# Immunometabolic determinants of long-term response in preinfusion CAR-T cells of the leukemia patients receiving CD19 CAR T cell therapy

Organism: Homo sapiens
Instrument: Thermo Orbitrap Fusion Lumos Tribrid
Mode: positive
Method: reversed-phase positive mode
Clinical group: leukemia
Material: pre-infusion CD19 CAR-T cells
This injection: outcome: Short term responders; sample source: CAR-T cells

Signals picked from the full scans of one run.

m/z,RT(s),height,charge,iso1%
178.2837,477,4.3e5,-,-
131.1178,478,9.4e5,-,-
181.1588,479,2.5e5,-,-
111.0916,480,7.3e5,-,-
283.1903,481,2.0e5,-,-
123.0804,481,3.1e5,-,-
165.1637,481,1.5e5,-,-
131.1178,482,1.0e6,-,-
111.0201,482,4.6e5,-,-
378.2124,484,2.5e5,-,-
458.2540,484,1.0e6,1,23
331.1307,484,8.8e5,-,-
446.2538,484,8.1e5,1,27
397.2010,484,6.4e5,1,26
517.2910,484,6.2e5,-,-
118.0651,484,6.1e5,-,-
846.4419,484,5.1e5,-,-
295.1177,484,4.8e5,-,-
178.2833,484,4.3e5,-,-
297.2427,484,4.0e5,-,-
851.3973,484,3.9e5,-,-
404.2200,484,3.3e5,-,-
816.5761,484,3.2e5,-,-
107.0855,484,3.1e5,-,-
337.2352,484,2.8e5,-,-
279.2320,484,2.1e5,-,-
117.0698,484,1.8e5,-,-
385.3467,484,1.5e5,-,-
111.0916,485,5.8e5,-,-
501.2961,485,5.5e5,-,-
503.3119,485,4.3e5,-,-
476.2644,485,3.8e5,-,-
483.2493,485,3.7e5,-,-
499.2807,485,2.9e5,-,-
545.2864,485,1.8e5,-,-
115.0541,485,1.5e5,-,-
472.2696,485,1.4e5,-,-
124.0523,485,1.2e6,-,-
123.0553,485,1.1e6,-,-
178.2862,485,3.0e5,-,-
202.0888,485,1.6e5,-,-
139.9878,486,5.8e5,-,-
281.2953,486,2.2e5,-,-
202.0865,486,1.6e5,-,-
330.3369,486,5.0e5,-,-
191.1431,486,1.8e5,-,-
776.5786,487,7.0e5,-,-
792.5704,487,2.7e5,-,-
295.1906,487,2.3e5,-,-
272.2220,487,1.6e5,-,-
803.5981,487,1.6e5,-,-
118.0862,487,1.2e6,-,-
325.1808,487,4.0e5,1,21
259.2088,487,3.1e5,-,-
235.1330,487,3.0e5,-,-
522.3557,487,2.9e5,1,32
250.1187,487,2.6e5,-,-
123.0552,488,9.4e5,-,-
285.1881,488,3.8e5,-,-
321.3155,488,2.2e5,1,31
267.1776,488,1.4e5,-,-
131.1178,489,8.4e5,-,-
395.2599,489,1.6e5,-,-
140.0817,489,4.9e5,-,-
113.9636,490,5.3e5,-,-
111.0201,490,6.0e5,-,-
383.1679,491,1.8e5,-,-
378.2126,491,1.7e5,-,-
122.0964,492,1.2e6,-,-
355.0702,492,4.7e5,1,28
355.2665,493,2.1e5,-,-
172.1695,493,1.5e5,-,-
131.1178,494,7.5e5,-,-
256.3000,494,3.7e5,-,-
453.1678,495,5.1e5,-,-
851.3972,495,1.5e5,-,-
139.9878,495,7.4e5,-,-
628.1842,495,7.2e5,1,21
611.1571,495,6.7e5,1,35
227.2007,495,6.5e5,1,18
633.1393,495,2.3e5,-,-
191.1795,495,2.0e5,-,-
281.1384,495,1.6e5,-,-
116.0525,496,1.0e6,1,5
332.3314,496,9.4e5,1,20
193.1224,496,1.7e5,-,-
251.1278,496,5.3e5,-,-
178.2830,496,3.2e5,-,-
402.3582,496,2.5e5,-,-
195.1016,497,9.3e5,1,13
167.0702,497,4.8e5,-,-
432.2384,497,6.5e5,1,25
119.0855,497,5.0e5,-,-
460.2698,497,2.8e5,1,35
502.2934,497,2.2e5,-,-
270.3156,497,1.7e5,-,-
473.2648,497,1.6e5,-,-
400.3423,498,9.5e5,1,24
131.1178,498,7.2e5,-,-
111.0201,498,5.4e5,-,-
432.2592,498,1.6e5,-,-
139.9878,499,8.1e5,-,-
178.2852,499,6.5e5,-,-
165.9828,499,5.0e5,-,-
337.1049,499,4.7e5,-,-
295.2270,499,4.4e5,1,24
149.0598,499,3.8e5,-,-
288.2535,499,3.7e5,-,-
335.2197,499,3.5e5,-,-
126.9720,499,1.4e5,-,-
378.2124,499,6.7e5,1,18
115.9640,499,1.5e5,-,-
186.1854,499,1.4e5,-,-
126.1025,501,4.6e5,-,-
111.0916,501,4.4e5,-,-
170.0964,501,1.9e5,-,-
118.0862,502,1.1e6,-,-
426.3581,502,5.3e5,1,32
139.9878,503,7.2e5,-,-
392.2546,503,2.3e5,-,-
178.2852,504,5.1e5,-,-
335.2404,504,1.8e5,-,-
354.2854,505,2.3e5,-,-
342.3368,505,7.2e5,1,20
327.2531,505,1.7e5,-,-
283.2632,505,1.4e5,-,-
326.3784,506,2.1e5,-,-
367.2458,506,1.9e5,-,-
341.2143,506,1.5e5,-,-
226.9517,506,2.4e5,-,-
309.3267,507,2.0e5,-,-
502.2934,507,1.9e5,1,29
111.0201,508,6.3e5,-,-
141.9586,508,4.8e5,-,-
184.9857,508,4.7e5,-,-
139.9878,508,8.5e5,-,-
223.9885,508,4.4e5,-,-
182.9853,508,4.1e5,-,-
195.9935,508,3.1e5,-,-
358.3683,508,2.5e5,-,-
453.1678,508,2.3e5,-,-
186.9811,508,2.2e5,-,-
154.9669,508,1.5e5,-,-
368.3525,509,1.2e6,1,26
430.3893,509,1.0e6,1,36
200.2010,509,5.4e5,-,-
178.2822,509,4.9e5,-,-
126.1024,509,4.8e5,-,-
111.0915,509,4.7e5,-,-
124.0523,510,1.1e6,-,-
112.0178,510,3.8e5,-,-
293.1749,510,2.0e5,-,-
525.3748,511,8.1e5,1,19
131.1178,511,6.9e5,-,-
178.2863,511,5.5e5,-,-
270.3156,511,5.1e5,-,-
611.6245,512,3.1e5,-,-
241.2123,512,1.5e5,-,-
526.2930,512,4.1e5,-,-
612.6279,513,1.2e6,-,-
140.0817,513,1.0e6,-,-
110.0712,513,5.3e5,-,-
163.0977,513,3.5e5,-,-
546.3534,513,3.1e5,-,-
629.5497,513,2.4e5,-,-
628.5386,513,2.3e5,-,-
219.1955,513,2.2e5,-,-
179.0928,513,2.2e5,-,-
128.0818,513,2.0e5,-,-
111.0916,513,7.8e5,-,-
126.1025,513,7.6e5,-,-
128.1182,513,4.6e5,-,-
122.0713,513,4.3e5,-,-
153.1135,513,3.6e5,-,-
112.0868,513,3.2e5,-,-
286.2561,513,2.6e5,-,-
151.0978,513,2.1e5,-,-
155.1291,513,2.0e5,-,-
241.2109,513,2.0e5,-,-
136.0868,513,1.9e5,-,-
165.1134,513,1.6e5,-,-
138.1025,513,1.6e5,-,-
369.1828,514,5.8e5,1,19
295.2269,514,4.1e5,-,-
266.2300,514,1.5e5,-,-
325.2011,514,4.4e5,1,25
502.2934,515,9.5e5,1,32
361.2739,515,2.3e5,-,-
360.3625,516,7.3e5,1,28
636.4241,516,1.9e5,-,-
355.2301,517,2.4e5,-,-
799.6416,517,2.0e5,-,-
760.5037,517,1.5e5,-,-
800.6466,517,6.1e5,-,-
178.2839,517,5.8e5,-,-
627.5350,517,4.3e5,-,-
353.2508,517,2.8e5,1,34
367.2459,517,1.6e5,-,-
727.6315,518,2.7e5,-,-
832.7006,518,1.5e5,-,-
